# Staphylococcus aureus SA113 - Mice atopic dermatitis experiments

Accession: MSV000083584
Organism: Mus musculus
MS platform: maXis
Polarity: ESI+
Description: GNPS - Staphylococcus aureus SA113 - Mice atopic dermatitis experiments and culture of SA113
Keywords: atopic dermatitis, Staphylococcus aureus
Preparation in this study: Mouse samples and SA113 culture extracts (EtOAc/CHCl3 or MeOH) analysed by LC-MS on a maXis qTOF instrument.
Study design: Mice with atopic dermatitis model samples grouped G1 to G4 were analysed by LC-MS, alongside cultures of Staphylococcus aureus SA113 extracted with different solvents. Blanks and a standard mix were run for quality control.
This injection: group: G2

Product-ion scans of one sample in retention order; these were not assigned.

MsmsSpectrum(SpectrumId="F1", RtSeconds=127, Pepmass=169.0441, mz_array=[87.0426, 95.0830, 105.0284, 113.0558, 123.0795, 126.0204, 151.0391, 151.0732, 164.0038, 169.0476], intensity_array=[11.2, 9.7, 8.8, 10.3, 7.9, 7.7, 1.7, 12.9, 6.4, 100.0])

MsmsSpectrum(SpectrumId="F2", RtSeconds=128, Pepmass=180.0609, mz_array=[104.9464, 105.0333, 106.0219, 124.0508, 135.0840, 151.0469, 167.0375, 180.0628], intensity_array=[4.9, 100.0, 5.4, 4.4, 6.2, 1.4, 2.4, 20.1])

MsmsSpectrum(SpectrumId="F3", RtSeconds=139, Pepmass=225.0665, mz_array=[123.1139, 125.0583, 134.0162, 134.0968, 137.0996, 143.9578, 163.0238, 165.1288, 167.0706, 167.1010, 176.0370, 189.0869, 189.1273, 193.0495, 207.0959, 207.1317, 209.0801, 209.1661], intensity_array=[54.6, 42.3, 60.8, 39.2, 44.3, 62.9, 61.8, 49.5, 40.2, 69.1, 49.5, 45.3, 49.5, 54.6, 76.2, 100.0, 54.6, 85.6])

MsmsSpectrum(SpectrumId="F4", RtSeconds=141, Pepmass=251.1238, mz_array=[97.0817, 134.0467, 161.0516, 167.0784, 178.0998, 179.0729, 193.0812, 197.0815, 211.1051, 215.1286, 217.1023, 218.1046, 221.0589, 227.0429, 233.1288, 235.0955, 242.0693, 251.1258], intensity_array=[1.5, 2.6, 2.2, 4.6, 1.1, 5.6, 4.9, 3.7, 4.2, 8.3, 4.7, 2.9, 1.1, 4.7, 4.0, 4.0, 1.2, 100.0])

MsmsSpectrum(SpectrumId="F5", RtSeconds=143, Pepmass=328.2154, mz_array=[116.0675, 161.0781, 177.0508, 183.0676, 185.1657, 186.1756, 187.1062, 213.1624, 215.0409, 229.1461, 245.0989, 245.1187, 253.1472, 267.1206, 293.0881, 308.0514, 312.1315, 326.1576], intensity_array=[100.0, 17.9, 14.7, 13.3, 85.0, 24.9, 12.1, 75.7, 18.2, 10.7, 12.7, 14.5, 11.6, 23.1, 12.4, 11.3, 15.6, 16.8])

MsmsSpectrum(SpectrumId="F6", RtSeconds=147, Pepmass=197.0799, mz_array=[109.0673, 125.0601, 151.0352, 152.0410, 167.0296, 171.0318, 173.0890, 174.9751, 179.0694, 179.1055, 180.0729, 181.0780, 181.1175, 192.9741, 195.1036, 197.0788], intensity_array=[8.0, 21.8, 14.0, 5.0, 8.8, 5.1, 4.7, 13.1, 26.0, 5.3, 5.1, 6.6, 3.6, 6.2, 5.5, 100.0])

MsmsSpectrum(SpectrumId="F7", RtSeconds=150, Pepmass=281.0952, mz_array=[97.0251, 141.9890, 151.0352, 172.0623, 185.9910, 187.0731, 193.0521, 202.0197, 207.0608, 209.0762, 219.0200, 221.0771, 223.0927, 248.0197, 263.0941, 265.1337, 278.9899, 279.1579], intensity_array=[33.8, 35.8, 47.3, 39.9, 37.8, 60.8, 54.1, 44.6, 40.5, 34.5, 36.5, 57.5, 54.7, 37.8, 100.0, 58.1, 35.8, 46.6])

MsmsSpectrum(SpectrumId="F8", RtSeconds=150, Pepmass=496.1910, mz_array=[153.0568, 185.0807, 186.0740, 186.0873, 197.0806, 209.0789, 223.0854, 227.0884, 241.9956, 251.1223, 252.1280, 267.1038, 268.0835, 281.1357, 282.1047, 311.1170, 317.1171, 347.1294], intensity_array=[8.9, 100.0, 13.8, 11.8, 14.1, 16.8, 9.1, 20.9, 8.5, 70.6, 8.7, 12.1, 11.1, 17.2, 9.1, 18.4, 21.2, 12.3])

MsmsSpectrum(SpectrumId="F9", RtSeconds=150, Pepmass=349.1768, mz_array=[125.0586, 143.1179, 170.0569, 176.9962, 185.0063, 185.0450, 185.0806, 186.0831, 209.0935, 211.0726, 223.1301, 227.1363, 268.0943, 294.1714, 311.1292, 313.1375, 331.1863, 349.1815], intensity_array=[6.9, 3.8, 11.4, 3.5, 5.0, 6.0, 27.7, 6.5, 3.7, 3.6, 3.4, 3.9, 4.1, 4.5, 3.9, 3.9, 4.0, 100.0])

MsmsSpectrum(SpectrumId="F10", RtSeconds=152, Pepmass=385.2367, mz_array=[106.0818, 183.0861, 193.1623, 199.1025, 206.0099, 215.1074, 215.1377, 216.1438, 225.0562, 246.1391, 252.1099, 252.1468, 272.1514, 273.1613, 295.1729, 383.1669, 383.2019, 385.2408], intensity_array=[7.4, 7.4, 6.6, 9.4, 6.6, 9.4, 100.0, 26.3, 6.9, 7.8, 11.8, 9.5, 15.6, 11.6, 10.4, 22.8, 8.7, 95.2])

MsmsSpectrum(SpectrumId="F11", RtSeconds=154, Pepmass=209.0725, mz_array=[95.0469, 107.0391, 120.0779, 123.0800, 127.0701, 149.0614, 150.0651, 160.1727, 163.0440, 191.0677, 193.1194], intensity_array=[48.8, 61.0, 63.4, 62.2, 39.0, 76.8, 39.0, 58.5, 51.2, 62.2, 100.0])

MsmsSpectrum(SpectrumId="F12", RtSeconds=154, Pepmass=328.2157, mz_array=[119.0886, 169.1342, 173.1275, 187.1718, 197.1260, 217.0941, 224.0828, 225.1188, 228.7545, 229.1534, 230.1584, 257.0917, 282.0253, 283.1522, 308.9967, 310.2087, 313.1649, 326.1702], intensity_array=[12.5, 21.7, 9.9, 9.2, 13.2, 13.2, 10.7, 10.9, 8.5, 100.0, 28.9, 12.9, 10.6, 8.6, 9.3, 11.4, 9.0, 9.2])
